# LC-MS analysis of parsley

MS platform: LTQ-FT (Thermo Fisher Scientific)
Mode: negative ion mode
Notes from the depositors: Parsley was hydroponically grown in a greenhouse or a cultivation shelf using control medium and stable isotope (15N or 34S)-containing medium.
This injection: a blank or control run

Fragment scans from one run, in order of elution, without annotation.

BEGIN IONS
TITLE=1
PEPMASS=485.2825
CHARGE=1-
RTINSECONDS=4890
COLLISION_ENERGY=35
471.386 999
423.456 361
470.471 353
472.356 326
281.189 277
430.322 230
431.331 193
422.375 149
282.150 137
280.145 112
469.318 96
457.360 77
429.318 73
428.519 45
441.425 39
424.420 33
456.094 30
415.347 30
443.304 25
459.420 24
283.043 23
421.410 20
END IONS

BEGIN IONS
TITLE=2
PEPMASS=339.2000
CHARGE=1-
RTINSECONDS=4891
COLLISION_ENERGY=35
182.969 999
321.184 308
184.058 104
170.000 74
275.231 69
196.949 65
295.204 63
198.076 37
225.126 29
281.338 24
END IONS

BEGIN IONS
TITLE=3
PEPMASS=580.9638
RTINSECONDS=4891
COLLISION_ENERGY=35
381.100 999
281.118 916
330.982 884
563.512 834
537.655 831
268.945 791
544.620 565
562.266 430
496.216 429
168.942 366
542.209 336
506.024 324
512.149 285
564.422 284
519.163 277
317.240 248
266.176 248
453.362 247
492.975 239
430.928 235
219.009 207
163.136 199
472.305 194
281.852 186
279.260 174
174.820 173
521.250 172
534.749 169
END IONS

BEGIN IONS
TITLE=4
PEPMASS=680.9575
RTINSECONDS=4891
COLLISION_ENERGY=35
368.945 999
331.066 976
381.230 822
634.704 805
663.396 517
622.844 511
447.364 503
620.301 379
644.127 377
662.767 372
661.049 322
507.336 296
315.267 295
653.098 261
641.078 228
642.145 228
602.302 218
636.186 217
597.038 201
621.696 195
549.117 192
299.943 183
588.216 183
392.193 175
481.084 166
643.212 158
222.952 147
518.702 140
END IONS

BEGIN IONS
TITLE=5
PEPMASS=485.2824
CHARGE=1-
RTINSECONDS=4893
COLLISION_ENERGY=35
469.357 999
470.340 549
280.174 468
421.391 439
429.306 347
428.299 235
422.452 92
471.352 84
413.231 78
455.262 72
430.356 58
281.255 56
427.276 54
386.253 38
372.220 29
414.279 20
END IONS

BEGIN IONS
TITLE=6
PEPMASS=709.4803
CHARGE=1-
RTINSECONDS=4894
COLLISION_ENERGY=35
279.300 999
280.349 314
447.352 124
448.344 30
693.109 30
691.278 25
664.123 20
END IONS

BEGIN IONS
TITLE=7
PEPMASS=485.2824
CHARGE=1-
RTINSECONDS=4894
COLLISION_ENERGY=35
471.286 999
472.437 431
423.414 339
430.318 269
281.150 217
431.379 213
280.141 143
282.184 121
422.745 116
470.322 107
469.418 98
473.356 64
415.321 52
421.263 43
424.463 41
441.266 40
457.260 39
427.378 36
459.401 34
432.435 29
456.340 27
END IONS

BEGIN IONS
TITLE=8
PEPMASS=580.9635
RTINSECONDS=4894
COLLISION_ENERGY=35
562.610 999
281.001 759
381.168 742
534.386 527
269.072 423
544.598 351
536.628 237
431.042 232
482.294 226
403.664 217
563.379 203
319.247 195
512.313 193
546.467 154
481.394 152
423.703 143
169.026 141
535.179 138
426.385 133
495.264 125
537.688 107
330.971 107
506.883 107
518.949 98
545.565 83
490.925 81
508.158 81
543.576 81
END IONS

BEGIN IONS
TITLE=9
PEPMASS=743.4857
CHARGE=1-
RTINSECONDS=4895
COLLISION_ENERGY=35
680.959 999
509.414 230
508.250 229
507.266 125
279.240 55
725.048 42
699.764 28
414.185 27
END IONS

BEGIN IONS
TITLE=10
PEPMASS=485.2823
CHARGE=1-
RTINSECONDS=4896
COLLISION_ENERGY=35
469.321 999
470.356 587
280.209 441
421.381 408
429.317 391
428.278 282
422.505 106
455.374 86
471.447 72
430.278 70
427.248 64
413.318 59
281.259 55
386.318 46
372.317 20
END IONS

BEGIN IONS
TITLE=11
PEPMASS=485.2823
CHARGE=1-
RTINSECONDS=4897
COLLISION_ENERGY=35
470.386 999
469.307 457
422.372 380
280.199 377
429.293 373
471.396 321
421.366 230
430.374 217
428.291 179
281.285 166
427.464 58
414.305 57
456.347 52
413.441 45
468.651 43
472.376 35
423.365 27
431.405 27
386.401 25
467.427 23
END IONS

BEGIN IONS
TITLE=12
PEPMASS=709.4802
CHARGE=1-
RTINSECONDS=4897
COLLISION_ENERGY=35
279.283 999
280.331 310
447.342 99
448.282 51
691.483 35
686.741 30
693.061 26
454.091 21
END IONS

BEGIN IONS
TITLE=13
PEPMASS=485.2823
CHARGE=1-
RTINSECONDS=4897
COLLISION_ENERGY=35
471.383 999
472.458 472
430.288 286
423.372 286
431.360 256
429.171 180
282.209 142
280.202 133
424.388 103
422.399 95
469.420 63
421.519 62
415.275 44
467.089 40
473.432 28
427.475 28
457.423 27
387.406 27
441.140 27
388.323 26
443.392 25
456.310 23
432.448 22
364.996 21
END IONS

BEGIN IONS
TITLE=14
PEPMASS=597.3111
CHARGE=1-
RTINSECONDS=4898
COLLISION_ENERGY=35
485.419 999
579.471 161
574.916 45
581.601 33
465.557 29
560.448 27
411.175 23
551.364 22
539.014 21
END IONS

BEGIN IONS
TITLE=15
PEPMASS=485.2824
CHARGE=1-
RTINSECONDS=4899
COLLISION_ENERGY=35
469.309 999
470.368 609
280.151 494
421.321 422
429.266 355
428.257 225
422.418 110
471.336 93
427.445 83
455.260 81
430.284 61
413.264 58
281.212 50
386.147 39
414.364 29
372.154 27
END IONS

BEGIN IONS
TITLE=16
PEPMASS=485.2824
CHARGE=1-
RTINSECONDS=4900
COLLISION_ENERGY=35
470.344 999
469.304 722
280.207 441
429.335 397
421.384 334
471.382 326
422.444 323
428.313 208
430.298 175
281.189 137
413.231 60
414.332 53
386.263 52
455.270 52
427.243 45
423.518 35
456.357 34
472.364 27
431.363 23
372.309 22
467.475 20
END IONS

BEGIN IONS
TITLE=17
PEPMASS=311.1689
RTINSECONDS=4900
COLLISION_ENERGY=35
182.995 999
293.179 371
183.986 120
267.249 70
283.211 52
197.141 45
278.959 43
170.112 41
247.231 39
269.143 39
238.984 39
197.990 38
201.102 38
249.113 37
171.196 34
255.302 30
211.973 29
195.095 24
END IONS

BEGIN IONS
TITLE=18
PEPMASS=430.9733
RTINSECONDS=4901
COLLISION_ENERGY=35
413.336 999
411.947 873
387.298 661
168.916 599
388.986 358
342.094 299
414.111 266
280.979 255
373.303 230
356.842 205
415.027 180
395.454 153
329.339 127
316.045 123
318.307 121
385.152 98
158.843 92
402.937 91
346.210 90
144.906 84
369.307 77
155.957 77
362.800 71
343.361 70
231.184 67
281.983 61
417.327 55
317.325 54
END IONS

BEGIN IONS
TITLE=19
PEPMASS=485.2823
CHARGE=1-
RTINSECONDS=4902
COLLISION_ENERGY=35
470.381 999
469.480 506
280.230 474
471.353 442
422.411 408
429.295 363
430.266 302
421.374 227
281.178 195
428.336 183
472.407 48
423.349 47
456.267 47
414.317 45
468.512 43
413.260 40
431.316 39
387.262 35
427.276 34
386.290 32
455.311 29
373.196 25
END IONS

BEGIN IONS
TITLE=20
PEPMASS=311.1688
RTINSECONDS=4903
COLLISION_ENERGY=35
182.902 999
293.281 320
184.072 123
267.248 106
269.284 82
225.198 62
249.311 57
197.972 50
211.985 37
239.228 36
253.082 35
247.301 35
265.104 34
283.290 30
170.097 28
279.250 21
END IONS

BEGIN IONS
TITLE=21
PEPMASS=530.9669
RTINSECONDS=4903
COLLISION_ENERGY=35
331.090 999
281.045 776
494.291 542
512.207 354
513.332 275
486.580 228
511.185 212
426.650 193
514.367 183
485.425 168
169.200 144
487.301 132
469.329 127
156.883 126
299.222 126
245.204 122
484.243 122
444.147 118
269.135 116
218.811 113
515.808 110
519.075 110
386.347 106
425.974 105
333.101 102
465.469 99
159.902 82
279.216 82
END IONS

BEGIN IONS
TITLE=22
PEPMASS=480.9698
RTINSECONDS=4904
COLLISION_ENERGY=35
463.300 999
281.113 683
435.351 425
331.092 337
453.144 285
461.209 250
462.371 243
437.304 195
231.025 155
445.182 153
265.239 150
355.049 128
169.041 127
464.513 123
421.727 104
441.161 94
362.975 91
338.190 84
418.199 72
401.200 69
392.314 66
393.476 62
479.113 59
334.918 54
269.134 52
244.931 47
283.211 46
210.923 43
END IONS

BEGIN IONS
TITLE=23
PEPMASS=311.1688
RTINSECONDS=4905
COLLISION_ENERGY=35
182.967 999
293.305 312
184.049 108
267.210 86
197.127 68
169.925 66
239.166 40
212.044 39
279.157 39
198.107 33
243.048 32
224.982 29
265.235 22
END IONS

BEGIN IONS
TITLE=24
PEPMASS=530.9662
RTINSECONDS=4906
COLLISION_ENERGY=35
281.059 999
331.168 996
381.008 895
269.097 590
486.340 424
494.352 405
512.925 405
511.165 364
513.679 334
479.225 334
434.060 305
218.903 267
469.386 247
501.601 205
297.078 200
497.399 194
431.173 178
484.191 176
442.406 155
472.365 154
474.875 132
392.842 128
463.368 127
277.251 122
461.400 117
515.037 105
242.854 99
169.155 89
END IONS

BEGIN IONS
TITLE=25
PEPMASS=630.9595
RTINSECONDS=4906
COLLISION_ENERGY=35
612.566 999
485.279 806
584.896 578
331.194 358
587.383 355
431.465 350
593.899 338
319.021 280
563.276 223
610.646 183
381.333 156
311.071 156
456.032 151
567.425 149
481.274 143
369.204 132
447.480 125
280.713 124
573.425 120
597.136 117
613.746 115
572.579 103
569.412 92
218.967 91
590.711 84
269.219 76
577.773 53
383.447 53
END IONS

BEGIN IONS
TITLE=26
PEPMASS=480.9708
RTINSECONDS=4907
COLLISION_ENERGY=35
463.430 999
280.893 901
331.004 782
437.122 679
462.326 554
461.233 472
422.516 320
168.949 301
245.224 283
218.855 246
307.366 237
434.982 220
325.034 218
415.176 183
339.349 174
409.230 157
227.187 155
445.451 151
228.029 147
389.137 146
351.654 143
465.096 132
237.103 129
283.015 125
317.340 124
451.084 110
199.168 106
391.064 97
END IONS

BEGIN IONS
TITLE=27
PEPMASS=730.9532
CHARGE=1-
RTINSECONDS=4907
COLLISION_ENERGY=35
684.185 999
281.100 956
663.125 480
685.348 480
381.059 428
572.531 378
583.045 369
428.060 348
711.215 340
613.361 318
687.612 318
713.397 305
581.193 229
629.385 215
640.367 206
483.294 191
705.019 186
626.736 181
493.273 170
463.290 164
435.002 163
665.860 155
245.095 149
531.025 142
238.999 135
331.272 127
370.218 125
623.887 112
END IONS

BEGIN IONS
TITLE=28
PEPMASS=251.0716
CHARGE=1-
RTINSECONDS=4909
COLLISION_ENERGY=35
233.020 999
207.087 804
194.135 363
96.924 355
205.106 345
223.235 336
208.060 292
233.832 202
111.148 200
235.022 174
168.840 117
222.116 94
215.001 86
204.230 80
208.847 71
220.089 71
END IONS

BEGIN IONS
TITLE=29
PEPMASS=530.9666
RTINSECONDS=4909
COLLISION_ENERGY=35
331.141 999
268.964 629
281.044 591
512.309 422
381.161 346
485.428 339
513.297 333
494.537 328
434.356 300
487.398 233
492.460 230
169.067 220
495.274 209
310.873 207
514.491 193
496.203 192
415.410 186
355.091 135
407.014 129
497.136 129
339.284 125
467.275 124
519.308 105
499.372 104
471.405 91
433.177 90
327.151 86
386.396 83
END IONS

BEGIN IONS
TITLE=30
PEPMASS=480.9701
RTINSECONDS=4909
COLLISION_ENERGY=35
437.369 999
463.021 848
281.013 373
331.048 358
435.287 256
434.458 162
253.247 153
461.006 131
418.796 119
219.055 107
333.358 103
423.072 99
351.425 97
357.005 96
323.054 91
245.132 81
168.839 75
349.154 75
405.167 75
152.925 73
452.653 60
227.828 59
419.396 59
417.194 57
296.954 57
444.480 55
442.512 52
401.149 51
END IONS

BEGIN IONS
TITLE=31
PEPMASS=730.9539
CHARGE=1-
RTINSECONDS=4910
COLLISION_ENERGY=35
684.254 999
710.963 910
685.282 703
712.900 553
339.409 535
381.223 524
712.190 434
431.226 404
318.806 401
531.019 361
713.546 349
652.526 333
279.307 325
728.279 304
350.349 294
419.442 294
240.910 281
411.964 278
639.031 269
584.048 257
694.088 249
219.219 236
517.575 220
589.222 211
325.314 206
607.486 195
710.084 186
281.131 176
END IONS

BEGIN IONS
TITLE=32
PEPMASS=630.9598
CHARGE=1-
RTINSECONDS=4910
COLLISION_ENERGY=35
485.473 999
587.221 736
584.423 551
281.138 394
381.024 348
586.260 341
612.156 340
330.990 329
610.929 227
437.045 225
473.286 224
369.221 218
319.272 202
502.132 187
430.958 179
375.943 152
595.005 142
486.207 136
567.202 127
541.518 124
435.408 113
363.947 112
613.484 110
547.201 109
600.622 101
552.328 101
579.422 101
551.498 101
END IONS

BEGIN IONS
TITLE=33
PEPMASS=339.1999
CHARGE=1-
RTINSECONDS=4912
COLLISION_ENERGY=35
183.037 999
321.227 379
275.224 103
239.148 77
197.042 65
184.025 59
169.905 58
198.108 51
323.311 45
277.192 38
224.933 35
239.936 32
211.107 28
END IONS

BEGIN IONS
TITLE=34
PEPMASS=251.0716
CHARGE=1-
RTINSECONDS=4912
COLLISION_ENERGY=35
208.119 999
223.236 923
207.000 642
233.238 578
222.253 385
96.967 260
179.199 238
166.968 208
200.037 205
215.113 197
173.826 148
191.107 148
163.205 140
194.044 132
165.878 130
164.894 124
148.945 116
221.144 107
END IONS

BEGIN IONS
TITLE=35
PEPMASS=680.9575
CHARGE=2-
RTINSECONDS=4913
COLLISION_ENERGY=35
331.122 999
280.986 988
663.190 938
662.370 894
635.289 629
601.489 559
603.142 555
381.015 539
486.303 526
659.919 468
275.325 462
576.668 452
253.151 440
621.147 439
431.209 428
653.781 397
480.754 375
309.187 374
423.678 361
391.795 359
613.060 337
678.932 285
279.664 285
483.324 273
277.281 272
382.284 272
269.332 272
199.663 260
END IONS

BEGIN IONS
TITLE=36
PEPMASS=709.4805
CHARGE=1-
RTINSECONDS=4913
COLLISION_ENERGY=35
280.296 999
279.316 474
281.161 411
693.337 155
606.639 127
459.515 125
585.852 114
677.380 112
568.707 90
543.256 90
468.313 88
507.371 76
667.448 72
473.355 68
690.154 66
684.226 66
447.476 65
427.216 65
653.782 62
682.927 57
675.606 56
448.412 55
642.776 54
620.299 54
373.368 52
637.279 52
514.988 48
613.175 44
END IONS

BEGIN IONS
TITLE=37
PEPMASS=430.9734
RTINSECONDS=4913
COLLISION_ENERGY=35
412.235 999
413.233 611
281.074 478
169.064 392
386.704 303
414.263 230
415.202 197
368.294 192
385.314 186
145.036 162
373.210 156
397.480 126
231.130 120
258.114 103
261.328 100
282.102 93
241.140 91
214.187 87
289.216 85
384.198 80
394.257 74
370.413 71
340.214 70
308.955 68
187.084 65
242.992 63
339.186 63
387.356 60
END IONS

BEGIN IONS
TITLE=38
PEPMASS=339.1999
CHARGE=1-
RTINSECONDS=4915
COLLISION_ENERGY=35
182.984 999
321.211 234
295.233 124
184.106 113
170.062 66
197.126 63
275.320 59
239.117 51
323.197 46
198.114 33
271.078 24
310.962 24
279.140 23
277.096 22
END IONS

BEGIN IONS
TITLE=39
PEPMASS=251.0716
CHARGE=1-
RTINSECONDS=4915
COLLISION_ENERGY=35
207.058 999
233.184 891
223.103 667
209.151 289
222.059 255
137.097 163
165.134 135
235.739 121
234.145 107
174.163 101
144.998 100
179.215 85
192.218 78
205.082 71
208.210 71
235.008 71
END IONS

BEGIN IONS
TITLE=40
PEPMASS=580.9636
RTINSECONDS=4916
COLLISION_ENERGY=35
280.985 999
381.042 750
562.615 618
544.194 587
522.563 530
536.624 513
545.261 469
431.132 397
331.086 333
563.565 319
518.698 267
521.520 246
523.407 228
219.261 225
535.249 224
537.444 221
337.166 202
534.513 201
448.462 188
318.938 144
213.236 141
383.395 140
375.231 134
485.575 129
524.138 120
513.460 116
481.197 114
527.122 114
END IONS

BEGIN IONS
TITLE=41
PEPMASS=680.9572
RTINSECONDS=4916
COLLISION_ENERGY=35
381.118 999
613.352 979
480.981 897
281.156 845
330.942 808
663.291 802
661.119 728
412.346 719
423.356 691
600.412 574
571.576 554
634.325 534
430.909 476
644.628 473
607.426 470
662.216 427
437.356 344
557.578 326
538.416 319
623.532 318
477.265 288
573.085 269
269.165 268
459.840 260
478.306 252
563.097 237
631.462 235
519.442 229
END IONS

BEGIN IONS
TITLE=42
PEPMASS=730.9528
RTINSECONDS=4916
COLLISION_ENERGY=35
687.215 999
684.366 960
662.984 934
685.083 662
712.453 598
421.145 527
693.752 366
581.265 359
331.328 352
707.506 349
694.514 306
686.573 304
422.287 296
690.858 294
703.577 279
714.406 268
567.222 261
374.990 244
319.091 217
381.329 210
268.913 199
468.929 192
387.380 190
627.205 175
541.178 166
716.367 166
324.891 149
710.932 140
END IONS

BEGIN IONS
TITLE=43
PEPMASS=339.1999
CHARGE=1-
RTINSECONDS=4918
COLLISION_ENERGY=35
182.925 999
321.307 231
184.047 101
295.329 97
197.046 88
323.311 57
169.925 52
275.159 49
239.191 38
279.191 26
225.075 25
END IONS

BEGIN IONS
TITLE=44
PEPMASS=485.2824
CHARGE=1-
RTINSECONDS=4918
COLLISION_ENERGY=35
471.257 999
472.331 455
423.437 349
281.179 329
430.233 323
470.360 293
431.375 290
422.417 208
282.155 173
280.229 135
429.345 126
469.453 94
415.328 75
457.362 69
441.289 59
428.341 56
424.386 52
387.395 44
467.163 37
473.322 36
432.348 34
451.125 26
427.273 24
372.166 23
360.209 23
414.444 20
416.507 20
END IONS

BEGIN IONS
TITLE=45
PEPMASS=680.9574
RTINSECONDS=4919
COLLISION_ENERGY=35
589.522 999
281.030 809
636.400 600
381.076 553
331.127 513
634.579 393
481.178 345
483.351 338
369.321 329
663.613 318
601.718 236
612.321 219
408.124 194
644.986 182
525.155 171
658.503 163
269.084 157
339.303 150
219.046 150
635.464 144
530.997 141
279.239 134
646.363 133
422.906 132
522.671 128
350.290 121
539.592 109
650.464 95
END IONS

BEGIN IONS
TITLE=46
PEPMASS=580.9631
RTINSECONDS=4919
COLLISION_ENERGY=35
331.203 999
562.633 590
380.947 429
563.344 420
537.239 404
280.930 291
535.089 202
461.203 198
523.467 193
169.072 183
536.284 180
319.006 167
561.117 167
518.566 140
410.220 124
501.253 117
243.293 117
485.305 114
540.833 100
435.185 99
449.444 96
481.442 95
547.259 85
513.260 85
550.210 81
491.185 69
484.009 59
451.478 59
END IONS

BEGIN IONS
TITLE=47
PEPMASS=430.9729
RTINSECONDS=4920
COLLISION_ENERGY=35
413.284 999
412.265 853
281.079 695
384.699 455
371.265 383
385.671 237
395.316 199
331.394 169
169.000 156
369.277 150
414.201 141
415.233 132
324.988 118
242.232 114
397.344 105
167.096 103
372.183 92
399.481 86
322.901 82
393.115 82
396.700 79
327.107 75
359.220 71
304.240 64
409.194 64
218.166 58
404.175 57
251.244 54
END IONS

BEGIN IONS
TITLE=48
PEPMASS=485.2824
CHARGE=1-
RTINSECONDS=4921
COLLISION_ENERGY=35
469.317 999
470.312 590
280.147 495
421.427 424
429.290 376
428.319 244
471.334 99
422.418 97
427.401 77
455.296 76
430.305 73
281.242 65
413.325 54
386.263 44
467.386 26
372.284 21
456.329 20
END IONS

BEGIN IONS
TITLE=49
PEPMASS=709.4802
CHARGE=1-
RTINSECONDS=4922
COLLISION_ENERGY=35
279.194 999
280.305 361
447.322 90
448.240 36
429.448 24
END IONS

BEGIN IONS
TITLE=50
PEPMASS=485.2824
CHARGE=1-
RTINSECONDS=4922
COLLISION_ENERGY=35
471.386 999
470.325 452
430.265 426
472.409 418
423.492 307
281.186 278
429.235 222
431.389 164
469.270 158
280.119 155
282.255 129
422.509 107
428.258 84
415.213 80
456.325 57
421.731 53
414.510 53
443.133 46
441.173 45
424.415 35
473.334 35
457.468 32
341.206 25
388.467 22
450.111 22
END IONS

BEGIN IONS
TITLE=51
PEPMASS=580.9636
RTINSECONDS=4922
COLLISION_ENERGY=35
561.019 999
331.148 925
562.340 839
381.195 719
563.474 642
319.105 515
536.721 439
534.923 311
281.119 296
544.867 285
543.987 271
498.268 260
218.964 257
545.599 222
451.996 206
421.292 189
179.115 180
481.349 179
501.562 178
450.472 166
355.117 166
575.811 164
484.404 154
273.130 153
354.285 150
359.053 149
431.270 138
500.907 134
END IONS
